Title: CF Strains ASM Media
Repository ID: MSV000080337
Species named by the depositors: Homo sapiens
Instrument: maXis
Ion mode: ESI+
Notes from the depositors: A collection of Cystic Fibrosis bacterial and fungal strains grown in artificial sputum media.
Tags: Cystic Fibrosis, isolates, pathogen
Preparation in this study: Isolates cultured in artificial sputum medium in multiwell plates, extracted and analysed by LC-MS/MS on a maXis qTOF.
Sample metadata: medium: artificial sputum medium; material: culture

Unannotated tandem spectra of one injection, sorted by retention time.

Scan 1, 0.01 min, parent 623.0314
269.944 | 15
329.958 | 15
351.964 | 21
352.940 | 15
393.969 | 19
399.965 | 16
413.978 | 39
415.972 | 26
416.942 | 14
455.985 | 32
457.981 | 14
475.994 | 33
477.987 | 55
540.007 | 89
541.007 | 20
558.017 | 51
559.022 | 14
623.029 | 100

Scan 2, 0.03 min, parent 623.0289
48.903 | 12
248.981 | 15
288.931 | 19
289.947 | 16
331.958 | 18
351.954 | 15
393.968 | 19
413.968 | 25
415.972 | 31
416.961 | 17
455.989 | 16
475.992 | 28
476.997 | 17
477.992 | 34
540.007 | 100
541.007 | 44
558.019 | 53
623.030 | 98

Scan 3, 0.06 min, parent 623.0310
125.989 | 18
248.980 | 11
292.923 | 15
311.945 | 13
331.953 | 22
351.962 | 12
393.971 | 43
413.977 | 33
415.970 | 25
455.986 | 35
475.990 | 13
477.989 | 38
540.006 | 76
540.066 | 20
541.013 | 13
541.057 | 11
558.018 | 35
623.032 | 100

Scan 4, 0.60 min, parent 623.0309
125.993 | 12
168.003 | 15
289.942 | 13
331.951 | 11
351.953 | 26
353.952 | 13
393.969 | 17
413.971 | 19
415.974 | 16
416.947 | 14
455.979 | 22
475.989 | 14
477.992 | 39
540.002 | 100
541.012 | 11
558.013 | 18
559.011 | 11
623.030 | 94

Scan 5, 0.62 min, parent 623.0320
185.948 | 12
351.959 | 11
353.955 | 12
393.973 | 17
394.020 | 11
413.973 | 14
415.976 | 13
455.985 | 18
475.993 | 23
477.988 | 62
478.981 | 10
493.999 | 12
519.998 | 10
540.006 | 85
541.013 | 10
547.194 | 10
558.014 | 28
623.033 | 100

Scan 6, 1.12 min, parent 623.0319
121.018 | 10
254.924 | 11
329.979 | 12
373.965 | 11
393.975 | 11
395.959 | 13
413.978 | 11
415.970 | 30
475.989 | 21
477.986 | 54
478.091 | 12
478.991 | 12
540.006 | 100
541.013 | 14
558.020 | 30
566.183 | 12
619.226 | 11
623.028 | 94

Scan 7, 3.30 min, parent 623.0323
244.923 | 16
304.159 | 16
326.145 | 15
328.911 | 18
351.957 | 21
373.961 | 19
393.973 | 29
395.983 | 18
413.236 | 18
413.979 | 25
414.073 | 19
416.957 | 20
475.990 | 38
477.986 | 60
540.006 | 97
541.003 | 20
558.012 | 43
623.031 | 100

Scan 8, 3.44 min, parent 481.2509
84.091 | 5
101.874 | 5
120.081 | 22
126.055 | 5
139.036 | 32
155.084 | 7
166.060 | 5
173.124 | 5
189.084 | 5
249.126 | 11
252.119 | 100
253.124 | 17
254.124 | 5
267.093 | 6
267.137 | 6
305.159 | 6
313.680 | 6
343.133 | 6

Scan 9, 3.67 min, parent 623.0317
197.148 | 12
263.106 | 17
286.142 | 14
316.945 | 13
320.125 | 15
351.969 | 15
387.212 | 12
393.970 | 16
415.970 | 15
416.957 | 12
455.987 | 16
477.992 | 42
479.998 | 14
540.003 | 97
540.100 | 13
558.020 | 21
610.954 | 12
623.032 | 100

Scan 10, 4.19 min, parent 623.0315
102.067 | 14
120.078 | 15
125.990 | 20
247.087 | 14
289.938 | 33
329.959 | 15
331.951 | 14
353.953 | 23
393.971 | 29
413.977 | 19
415.972 | 27
455.986 | 15
457.983 | 17
475.990 | 22
477.986 | 25
540.004 | 100
558.010 | 27
623.029 | 79

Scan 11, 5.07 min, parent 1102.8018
120.981 | 13
132.106 | 19
480.908 | 15
483.930 | 12
540.906 | 25
541.915 | 20
542.910 | 41
542.989 | 13
543.911 | 22
560.896 | 90
561.893 | 22
562.896 | 100
563.052 | 15
563.902 | 27
564.894 | 49
565.891 | 23
580.905 | 14
1095.837 | 14

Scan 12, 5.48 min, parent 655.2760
84.042 | 21
84.084 | 12
102.093 | 14
114.103 | 11
193.155 | 13
197.129 | 14
216.032 | 16
219.020 | 11
398.805 | 16
414.174 | 12
435.340 | 14
452.952 | 12
461.030 | 11
505.142 | 12
523.285 | 14
542.748 | 13
577.014 | 12
655.274 | 100

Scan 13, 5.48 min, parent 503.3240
106.025 | 12
145.062 | 9
173.077 | 10
176.068 | 10
197.131 | 10
202.111 | 9
242.168 | 11
243.162 | 10
244.171 | 100
245.173 | 21
246.172 | 12
260.163 | 94
260.291 | 10
261.167 | 12
312.962 | 12
339.233 | 11
353.083 | 10
409.148 | 12

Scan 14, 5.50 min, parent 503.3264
139.065 | 7
159.070 | 7
179.056 | 7
207.943 | 8
230.161 | 8
242.150 | 11
244.169 | 100
244.202 | 8
245.172 | 25
260.166 | 68
261.168 | 21
262.178 | 7
272.828 | 7
301.151 | 7
318.983 | 7
357.234 | 8
413.257 | 12
501.313 | 8

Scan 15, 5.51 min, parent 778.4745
64.908 | 10
260.164 | 100
261.166 | 21
262.175 | 9
262.206 | 8
294.905 | 9
304.829 | 10
377.239 | 10
420.098 | 12
430.816 | 9
440.925 | 9
619.048 | 11
644.010 | 9
649.049 | 13
656.912 | 11
659.988 | 10
678.247 | 9
696.047 | 9

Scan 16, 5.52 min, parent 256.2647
105.031 | 5
106.076 | 6
116.046 | 6
120.046 | 8
130.065 | 18
144.047 | 10
144.075 | 6
158.061 | 26
159.068 | 100
160.070 | 15
162.055 | 14
170.056 | 5
172.074 | 33
176.069 | 15
185.083 | 6
186.091 | 22
188.070 | 6
214.119 | 6

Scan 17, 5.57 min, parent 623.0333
152.977 | 13
266.972 | 12
289.942 | 17
309.946 | 21
319.942 | 13
332.929 | 13
393.965 | 20
413.981 | 25
414.012 | 12
415.968 | 18
455.984 | 28
457.985 | 18
475.989 | 17
477.985 | 27
540.005 | 57
558.010 | 38
621.420 | 100
623.032 | 65

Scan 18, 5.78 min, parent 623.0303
121.014 | 18
264.270 | 21
280.123 | 16
282.278 | 37
300.058 | 17
309.953 | 18
374.018 | 20
375.762 | 18
393.970 | 25
411.972 | 17
415.978 | 23
444.327 | 33
456.037 | 19
477.988 | 18
540.008 | 100
541.013 | 22
558.011 | 26
623.032 | 66

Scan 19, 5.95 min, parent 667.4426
99.985 | 11
131.105 | 12
317.191 | 15
335.186 | 30
336.190 | 15
337.231 | 24
351.207 | 14
352.211 | 25
353.200 | 100
353.266 | 11
354.204 | 21
357.198 | 12
359.216 | 17
371.208 | 27
372.214 | 15
406.259 | 13
631.420 | 19
632.427 | 23

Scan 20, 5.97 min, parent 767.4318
142.951 | 11
166.975 | 9
217.074 | 7
319.115 | 8
335.220 | 7
338.249 | 7
344.180 | 7
359.240 | 10
395.154 | 7
401.111 | 8
433.160 | 7
449.113 | 7
453.186 | 100
454.192 | 20
455.195 | 15
537.021 | 7
632.420 | 7
660.959 | 7

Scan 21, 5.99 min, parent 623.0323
125.987 | 16
166.927 | 17
189.020 | 14
273.275 | 15
291.936 | 14
293.000 | 14
331.946 | 14
365.244 | 15
393.962 | 22
413.973 | 14
475.995 | 21
476.998 | 14
477.986 | 30
540.006 | 90
540.082 | 16
558.015 | 32
595.158 | 14
623.034 | 100

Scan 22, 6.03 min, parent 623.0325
201.005 | 19
248.912 | 16
269.941 | 22
309.958 | 18
319.225 | 17
333.944 | 27
351.957 | 30
373.968 | 18
393.974 | 47
413.976 | 21
415.971 | 21
435.976 | 18
475.989 | 33
477.986 | 41
524.774 | 20
540.006 | 100
558.019 | 47
623.032 | 73

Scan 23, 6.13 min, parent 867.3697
159.062 | 8
186.921 | 7
293.228 | 9
335.211 | 7
416.232 | 8
437.195 | 21
438.204 | 7
440.487 | 8
453.168 | 100
454.172 | 34
455.154 | 16
490.182 | 8
604.549 | 8
628.257 | 8
676.152 | 7
708.363 | 8
728.664 | 8
745.154 | 8

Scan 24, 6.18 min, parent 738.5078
82.972 | 18
110.069 | 18
115.043 | 27
115.960 | 21
117.089 | 19
164.009 | 22
164.926 | 36
169.021 | 18
219.138 | 22
247.062 | 25
436.317 | 20
437.193 | 100
437.237 | 19
438.193 | 28
579.248 | 22
598.485 | 18
651.443 | 19
738.502 | 32

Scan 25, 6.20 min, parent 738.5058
119.095 | 20
129.100 | 15
132.033 | 16
143.120 | 19
158.016 | 15
164.009 | 18
164.929 | 18
184.076 | 19
248.990 | 15
324.138 | 17
427.760 | 19
437.194 | 100
438.199 | 42
478.958 | 18
515.142 | 15
518.798 | 18
593.011 | 17
738.507 | 57

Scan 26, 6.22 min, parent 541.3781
270.185 | 82
271.189 | 25
272.200 | 100
273.204 | 20

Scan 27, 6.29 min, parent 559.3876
161.001 | 7
186.088 | 8
189.011 | 7
193.116 | 8
197.023 | 7
260.163 | 10
270.186 | 38
270.240 | 7
272.202 | 54
273.202 | 13
274.207 | 13
277.027 | 7
285.182 | 7
288.196 | 100
289.200 | 20
317.087 | 8
386.934 | 7
485.225 | 7

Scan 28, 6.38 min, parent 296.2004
130.070 | 20
131.005 | 12
134.066 | 11
159.068 | 100
160.069 | 22
161.044 | 11
168.082 | 22
172.076 | 35
173.081 | 14
177.040 | 20
183.067 | 30
184.073 | 59
185.086 | 21
186.088 | 16
197.080 | 16
198.092 | 36
210.088 | 20
282.283 | 11

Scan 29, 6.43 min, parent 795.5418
87.087 | 12
117.091 | 14
177.093 | 14
292.215 | 13
319.111 | 12
351.718 | 15
404.802 | 14
416.265 | 14
430.816 | 13
438.204 | 14
450.861 | 14
462.791 | 12
493.033 | 13
547.246 | 14
641.027 | 12
681.010 | 11
755.052 | 12
795.542 | 100

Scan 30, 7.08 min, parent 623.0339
247.927 | 17
265.177 | 16
270.826 | 17
283.019 | 18
298.206 | 16
341.303 | 25
342.310 | 21
354.943 | 17
384.713 | 16
393.967 | 30
413.972 | 20
443.263 | 24
461.260 | 17
477.995 | 57
540.009 | 51
541.011 | 18
558.022 | 26
623.031 | 100

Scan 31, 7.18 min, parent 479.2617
119.087 | 11
119.154 | 9
143.110 | 7
158.099 | 11
175.146 | 10
211.079 | 10
214.941 | 8
264.200 | 7
274.018 | 8
305.246 | 8
306.280 | 10
317.073 | 8
339.263 | 10
341.306 | 13
353.173 | 9
381.157 | 8
405.262 | 9
479.261 | 100

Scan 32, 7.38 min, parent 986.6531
172.993 | 5
173.022 | 4
198.043 | 6
217.074 | 5
263.761 | 5
341.303 | 36
342.306 | 8
464.309 | 16
478.306 | 5
482.321 | 100
483.084 | 4
483.332 | 19
483.392 | 5
484.335 | 7
530.313 | 4
549.293 | 4
588.330 | 5
899.136 | 5

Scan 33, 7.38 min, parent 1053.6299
350.898 | 4
379.176 | 10
527.315 | 9
543.287 | 5
543.843 | 5
546.354 | 12
547.346 | 11
549.117 | 4
549.300 | 100
550.302 | 24
551.304 | 9
677.275 | 4

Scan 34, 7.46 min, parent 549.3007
104.991 | 20
121.067 | 11
123.115 | 11
143.117 | 12
175.002 | 12
184.073 | 12
215.103 | 24
218.881 | 12
253.160 | 13
299.157 | 13
379.169 | 100
380.173 | 35
397.226 | 14
403.235 | 11
416.504 | 17
490.040 | 11
511.282 | 11
549.298 | 12

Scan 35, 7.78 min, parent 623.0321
184.073 | 41
237.881 | 30
287.945 | 36
293.202 | 43
294.202 | 32
321.240 | 35
322.249 | 36
352.004 | 35
379.165 | 35
413.985 | 39
415.972 | 40
475.994 | 59
540.007 | 88
558.013 | 38
563.314 | 33
620.440 | 39
621.440 | 29
623.034 | 100

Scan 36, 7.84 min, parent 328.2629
79.058 | 3
91.058 | 3
91.106 | 3
95.089 | 4
156.080 | 3
159.068 | 40
168.080 | 5
172.075 | 25
173.083 | 11
184.075 | 17
185.085 | 11
186.090 | 11
188.100 | 5
198.097 | 5
203.096 | 3
228.140 | 4
326.247 | 17
328.264 | 100

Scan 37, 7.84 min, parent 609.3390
104.106 | 9
105.110 | 8
135.003 | 8
157.090 | 8
166.980 | 8
184.073 | 10
219.076 | 10
314.282 | 13
329.261 | 10
349.402 | 9
368.236 | 10
377.042 | 8
379.166 | 29
385.832 | 10
403.247 | 11
537.528 | 12
553.382 | 9
609.339 | 100

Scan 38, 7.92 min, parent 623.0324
242.282 | 21
264.266 | 22
310.996 | 21
311.097 | 18
321.237 | 37
322.245 | 42
323.240 | 25
329.954 | 25
331.954 | 17
393.973 | 36
415.956 | 24
475.995 | 19
477.985 | 40
522.681 | 18
540.005 | 49
559.016 | 24
621.428 | 27
623.027 | 100

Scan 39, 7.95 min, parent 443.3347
102.090 | 20
141.131 | 11
145.103 | 12
150.099 | 13
165.965 | 13
182.953 | 11
184.956 | 11
208.093 | 12
208.121 | 14
283.249 | 14
283.271 | 17
284.274 | 14
300.286 | 12
340.325 | 26
341.328 | 17
441.306 | 12
441.414 | 13
443.334 | 100

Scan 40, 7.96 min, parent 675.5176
124.049 | 9
125.138 | 10
163.188 | 13
173.025 | 9
229.043 | 9
264.294 | 9
283.152 | 10
319.255 | 16
321.241 | 100
322.126 | 9
322.239 | 16
323.244 | 9
377.264 | 58
378.270 | 17
413.265 | 11
537.538 | 9
575.320 | 10
655.187 | 10

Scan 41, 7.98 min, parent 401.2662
105.067 | 12
109.070 | 11
109.100 | 16
115.075 | 15
119.089 | 12
133.092 | 12
134.103 | 18
135.081 | 14
135.118 | 11
175.149 | 11
184.072 | 11
208.198 | 14
246.846 | 14
277.146 | 11
283.199 | 11
283.272 | 20
343.221 | 14
399.309 | 100

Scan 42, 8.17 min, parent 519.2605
149.061 | 8
178.124 | 7
222.149 | 8
240.991 | 9
244.087 | 9
251.043 | 11
307.103 | 9
307.136 | 12
345.198 | 7
363.164 | 28
364.178 | 20
364.215 | 8
391.239 | 9
462.295 | 8
490.894 | 8
517.350 | 7
517.450 | 7
519.261 | 100

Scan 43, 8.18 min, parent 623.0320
184.961 | 19
235.209 | 17
238.044 | 17
268.922 | 19
311.957 | 17
331.964 | 18
372.068 | 19
415.965 | 28
452.377 | 21
475.992 | 49
477.010 | 18
477.998 | 41
484.424 | 18
540.004 | 73
558.015 | 44
576.146 | 22
614.999 | 20
623.027 | 100

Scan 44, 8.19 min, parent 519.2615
159.057 | 3
215.011 | 3
218.062 | 3
251.046 | 7
257.267 | 3
259.164 | 3
286.187 | 3
301.223 | 4
307.102 | 7
327.068 | 3
363.175 | 13
365.183 | 3
389.315 | 3
395.051 | 3
420.314 | 3
471.811 | 3
516.356 | 3
519.263 | 100

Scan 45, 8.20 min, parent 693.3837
83.085 | 16
97.106 | 17
121.099 | 14
189.072 | 15
239.242 | 30
280.260 | 26
282.277 | 15
303.200 | 14
313.277 | 19
393.247 | 19
519.268 | 16
549.485 | 65
550.487 | 38
551.506 | 31
552.508 | 40
577.337 | 21
691.468 | 16
693.381 | 100

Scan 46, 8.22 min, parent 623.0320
137.143 | 17
153.053 | 16
184.043 | 19
184.067 | 16
212.914 | 16
252.258 | 16
264.267 | 26
265.270 | 39
282.283 | 18
289.937 | 17
314.208 | 17
418.347 | 17
455.985 | 23
475.992 | 17
520.071 | 19
540.005 | 70
558.015 | 22
623.037 | 100

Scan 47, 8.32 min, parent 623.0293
98.988 | 27
154.945 | 31
187.109 | 27
197.168 | 30
264.265 | 64
287.946 | 27
307.218 | 36
311.143 | 29
319.068 | 29
339.281 | 28
415.975 | 31
455.984 | 44
477.986 | 71
540.000 | 100
541.009 | 30
558.023 | 28
565.389 | 27
621.407 | 33

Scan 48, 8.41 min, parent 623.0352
94.030 | 27
109.107 | 26
184.078 | 47
211.175 | 26
257.069 | 26
257.200 | 27
264.269 | 25
291.230 | 41
332.962 | 27
353.272 | 25
415.970 | 46
475.994 | 77
477.998 | 32
478.958 | 26
517.450 | 26
540.008 | 100
558.022 | 45
623.032 | 56

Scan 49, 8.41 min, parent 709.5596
184.074 | 4
353.265 | 100
354.269 | 12
378.298 | 5
378.336 | 6
379.281 | 70
380.285 | 19

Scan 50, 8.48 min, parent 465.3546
95.088 | 16
102.093 | 14
111.043 | 13
111.057 | 13
123.114 | 12
162.133 | 14
267.265 | 13
299.057 | 12
311.292 | 78
311.357 | 13
313.142 | 12
337.084 | 12
353.237 | 12
368.350 | 100
368.408 | 12
375.334 | 13
419.316 | 15
465.351 | 79

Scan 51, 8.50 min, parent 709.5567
184.072 | 6
186.077 | 7
196.081 | 5
260.198 | 4
353.266 | 74
353.320 | 4
353.681 | 5
354.269 | 19
355.275 | 6
379.281 | 100
380.282 | 15
381.292 | 5

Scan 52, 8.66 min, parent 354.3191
96.104 | 25
97.046 | 54
97.101 | 38
107.083 | 26
109.100 | 26
111.078 | 28
113.082 | 58
124.998 | 37
159.068 | 73
160.069 | 23
172.077 | 100
184.072 | 48
185.091 | 23
205.203 | 26
264.273 | 43
268.212 | 23
296.324 | 24
314.974 | 23

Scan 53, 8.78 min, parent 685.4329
138.057 | 13
169.096 | 10
184.077 | 24
192.101 | 11
216.172 | 13
233.150 | 11
245.119 | 11
359.186 | 12
371.225 | 12
399.206 | 12
496.258 | 10
519.260 | 11
549.495 | 16
551.335 | 15
552.325 | 13
561.294 | 12
606.529 | 11
685.433 | 100

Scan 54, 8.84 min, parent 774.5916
125.000 | 9
169.202 | 9
184.073 | 100
185.071 | 9
195.012 | 8
242.286 | 9
253.271 | 11
264.268 | 10
265.270 | 8
282.276 | 8
288.259 | 9
407.330 | 9
510.411 | 11
579.520 | 8
619.558 | 9
628.531 | 8
633.588 | 10
673.611 | 9

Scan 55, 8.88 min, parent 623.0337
152.110 | 20
233.171 | 19
264.268 | 56
265.271 | 17
291.930 | 17
309.949 | 18
311.947 | 16
332.955 | 16
351.956 | 16
383.248 | 16
419.976 | 19
457.970 | 24
475.993 | 23
509.756 | 17
538.017 | 17
540.008 | 100
558.019 | 35
623.034 | 54

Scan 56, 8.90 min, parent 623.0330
252.267 | 26
259.174 | 26
264.268 | 74
265.274 | 39
282.278 | 34
291.230 | 27
291.940 | 26
328.955 | 24
333.948 | 28
346.245 | 27
364.273 | 25
415.974 | 29
455.985 | 33
477.989 | 51
540.004 | 71
558.020 | 26
621.479 | 29
623.033 | 100

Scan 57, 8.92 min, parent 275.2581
104.045 | 6
107.061 | 7
115.084 | 7
134.062 | 7
146.060 | 17
147.068 | 21
148.070 | 7
149.088 | 9
154.033 | 6
174.060 | 8
175.063 | 100
176.067 | 15
188.071 | 6
202.092 | 23
203.086 | 7
230.121 | 8
256.270 | 7
272.185 | 6

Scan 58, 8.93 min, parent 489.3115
149.095 | 10
194.999 | 10
219.185 | 9
227.081 | 19
237.122 | 12
321.270 | 11
369.122 | 11
377.240 | 10
379.153 | 12
385.301 | 11
397.191 | 10
411.347 | 10
418.348 | 10
429.280 | 10
445.281 | 11
448.288 | 10
469.292 | 10
489.311 | 100

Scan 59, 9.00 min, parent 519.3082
137.136 | 18
189.052 | 14
193.119 | 14
198.124 | 15
201.016 | 12
209.137 | 15
232.134 | 14
243.134 | 24
285.105 | 12
306.135 | 12
318.210 | 16
349.263 | 16
363.233 | 14
379.222 | 13
387.274 | 14
426.239 | 13
463.270 | 13
519.309 | 100

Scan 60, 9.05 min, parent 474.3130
132.094 | 7
147.117 | 7
209.031 | 7
210.185 | 8
250.062 | 34
251.064 | 21
263.038 | 7
271.170 | 8
306.125 | 88
307.104 | 19
307.131 | 43
362.187 | 100
363.189 | 36
364.185 | 11
368.340 | 7
387.306 | 8
418.251 | 9
419.248 | 8

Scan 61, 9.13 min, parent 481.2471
76.989 | 13
93.073 | 14
118.089 | 16
151.109 | 12
178.161 | 14
201.146 | 15
203.915 | 13
207.033 | 16
224.195 | 12
260.112 | 12
282.283 | 12
311.056 | 17
322.212 | 14
326.281 | 18
327.284 | 18
362.158 | 12
425.187 | 18
481.244 | 100

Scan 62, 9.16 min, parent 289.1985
100.914 | 7
105.036 | 7
115.052 | 6
120.074 | 7
125.029 | 8
130.070 | 12
146.060 | 18
147.068 | 16
148.069 | 7
175.063 | 100
176.069 | 15
177.072 | 10
187.057 | 15
188.073 | 23
189.078 | 9
201.078 | 12
202.088 | 6
289.198 | 29

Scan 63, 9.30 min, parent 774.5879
86.094 | 16
94.884 | 13
123.114 | 15
136.120 | 12
184.074 | 100
185.076 | 20
265.266 | 18
298.199 | 22
298.233 | 12
308.285 | 12
353.087 | 13
540.033 | 12
577.533 | 12
631.572 | 13
633.585 | 16
634.578 | 12
635.581 | 14
774.587 | 22

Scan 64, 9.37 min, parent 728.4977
103.120 | 10
155.101 | 11
175.135 | 18
184.075 | 49
186.118 | 9
215.143 | 12
233.173 | 14
291.215 | 13
452.352 | 11
589.516 | 59
590.520 | 12
627.514 | 12
633.950 | 10
685.434 | 100
686.439 | 63
687.433 | 22
726.518 | 20
728.498 | 16

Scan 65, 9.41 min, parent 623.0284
181.126 | 18
215.127 | 16
252.942 | 17
255.014 | 17
264.268 | 48
265.267 | 16
313.274 | 33
333.956 | 20
336.963 | 19
415.121 | 17
416.957 | 18
455.990 | 34
461.341 | 18
477.981 | 39
529.501 | 17
540.002 | 87
558.017 | 23
623.029 | 100

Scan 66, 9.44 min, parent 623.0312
184.075 | 52
188.064 | 25
231.919 | 26
250.252 | 24
264.268 | 100
282.276 | 32
309.947 | 24
313.267 | 24
329.957 | 30
338.336 | 23
340.846 | 28
393.967 | 56
413.976 | 28
455.988 | 29
477.993 | 66
540.005 | 82
558.017 | 48
623.037 | 71

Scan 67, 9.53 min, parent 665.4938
166.080 | 10
264.264 | 18
265.261 | 12
267.050 | 9
313.268 | 12
353.228 | 23
409.258 | 10
439.205 | 17
495.262 | 45
496.264 | 28
497.276 | 10
523.474 | 16
551.323 | 31
552.326 | 19
607.395 | 10
608.402 | 13
663.454 | 20
665.496 | 100

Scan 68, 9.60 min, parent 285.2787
93.069 | 8
120.047 | 9
146.059 | 39
147.068 | 17
158.064 | 9
170.058 | 8
174.056 | 28
175.063 | 100
176.070 | 10
184.076 | 7
186.054 | 88
187.058 | 7
188.070 | 36
189.076 | 7
200.070 | 13
201.072 | 7
202.092 | 7
213.075 | 6

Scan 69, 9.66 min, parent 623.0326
246.924 | 9
252.269 | 13
264.269 | 22
270.979 | 10
290.934 | 12
327.147 | 9
352.938 | 9
353.956 | 10
393.974 | 10
415.972 | 11
455.985 | 13
477.988 | 28
478.970 | 11
540.005 | 73
558.014 | 17
621.419 | 16
621.451 | 12
623.032 | 100

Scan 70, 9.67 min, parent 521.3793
131.089 | 11
137.124 | 15
143.970 | 12
147.116 | 11
154.021 | 14
157.021 | 16
211.097 | 14
245.153 | 12
256.266 | 11
264.261 | 16
266.281 | 14
306.125 | 14
367.340 | 12
368.345 | 12
381.319 | 20
519.147 | 12
519.369 | 17
521.380 | 100

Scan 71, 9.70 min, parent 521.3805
157.070 | 10
159.115 | 10
173.131 | 9
179.109 | 11
181.080 | 10
192.015 | 10
193.135 | 9
217.164 | 9
232.979 | 10
260.173 | 10
278.242 | 9
311.292 | 16
334.355 | 9
359.032 | 11
373.353 | 10
389.177 | 11
519.357 | 9
521.376 | 100

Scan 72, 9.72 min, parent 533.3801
49.045 | 17
110.106 | 12
124.079 | 13
152.061 | 12
211.048 | 13
215.089 | 13
252.200 | 13
264.287 | 13
282.279 | 31
309.106 | 14
339.288 | 20
356.198 | 15
382.244 | 13
391.380 | 17
485.312 | 15
531.305 | 13
531.400 | 16
533.382 | 100

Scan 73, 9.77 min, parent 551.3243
98.094 | 15
161.079 | 12
164.088 | 15
175.149 | 14
184.071 | 16
206.872 | 12
264.267 | 100
265.269 | 20
270.276 | 14
275.128 | 12
390.339 | 12
413.263 | 14
472.484 | 12
521.550 | 12
534.476 | 12
549.373 | 25
549.434 | 20
551.327 | 78

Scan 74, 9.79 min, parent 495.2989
87.052 | 9
123.116 | 9
133.085 | 13
163.145 | 11
171.016 | 11
181.089 | 11
185.067 | 11
196.973 | 10
244.227 | 11
306.974 | 11
313.286 | 10
339.329 | 24
388.805 | 10
440.695 | 12
453.309 | 10
493.410 | 12
493.543 | 15
495.305 | 100
